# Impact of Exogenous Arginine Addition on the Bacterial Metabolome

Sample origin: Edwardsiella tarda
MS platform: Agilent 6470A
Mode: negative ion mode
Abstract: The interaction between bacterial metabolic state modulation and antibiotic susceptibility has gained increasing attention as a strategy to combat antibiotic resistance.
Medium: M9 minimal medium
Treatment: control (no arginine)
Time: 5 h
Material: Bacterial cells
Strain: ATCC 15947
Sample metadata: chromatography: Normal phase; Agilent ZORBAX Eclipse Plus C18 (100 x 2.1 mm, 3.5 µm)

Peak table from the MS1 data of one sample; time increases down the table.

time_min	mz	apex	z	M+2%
5.46	356.147	9.8e5	-	-
5.46	529.263	9.2e5	-	-
5.46	316.187	8.4e5	-	-
5.46	233.103	8.4e5	-	-
5.46	196.984	7.2e5	-	-
5.46	369.143	7.2e5	-	-
5.47	515.283	2.5e6	1	-
5.47	149.023	2.4e6	-	-
5.47	489.272	2.1e6	1	-
5.47	213.963	1.7e6	-	-
5.47	283.070	1.4e6	-	-
5.47	500.273	1.3e6	-	-
5.48	243.171	4.8e6	1	-
5.48	856.948	1.4e6	-	-
5.48	878.437	1.2e6	1	-
5.48	183.092	1.2e6	-	-
5.48	704.327	1.1e6	1	-
5.48	169.991	8.6e5	-	-
5.48	126.001	8.1e5	-	-
5.48	627.337	6.9e5	-	-
5.48	312.156	6.9e5	-	-
5.49	295.911	2.5e6	-	-
5.49	527.212	2.3e6	1	-
5.49	584.785	2.0e6	2	-
5.49	697.353	1.8e6	1	-
5.49	684.358	1.6e6	-	-
5.49	1170.578	1.2e6	1	-
5.49	541.299	1.0e6	-	-
5.49	357.132	9.8e5	-	-
5.49	502.304	9.6e5	-	-
5.49	773.388	9.2e5	-	-
5.49	387.225	8.3e5	-	-
5.49	216.992	8.2e5	-	-
5.49	286.177	7.5e5	-	-
5.49	575.797	7.0e5	-	-
5.50	194.988	6.3e6	-	-
5.50	344.182	5.3e6	1	-
5.50	364.188	1.3e6	-	-
5.50	912.471	1.3e6	1	-
5.50	1042.520	1.1e6	1	-
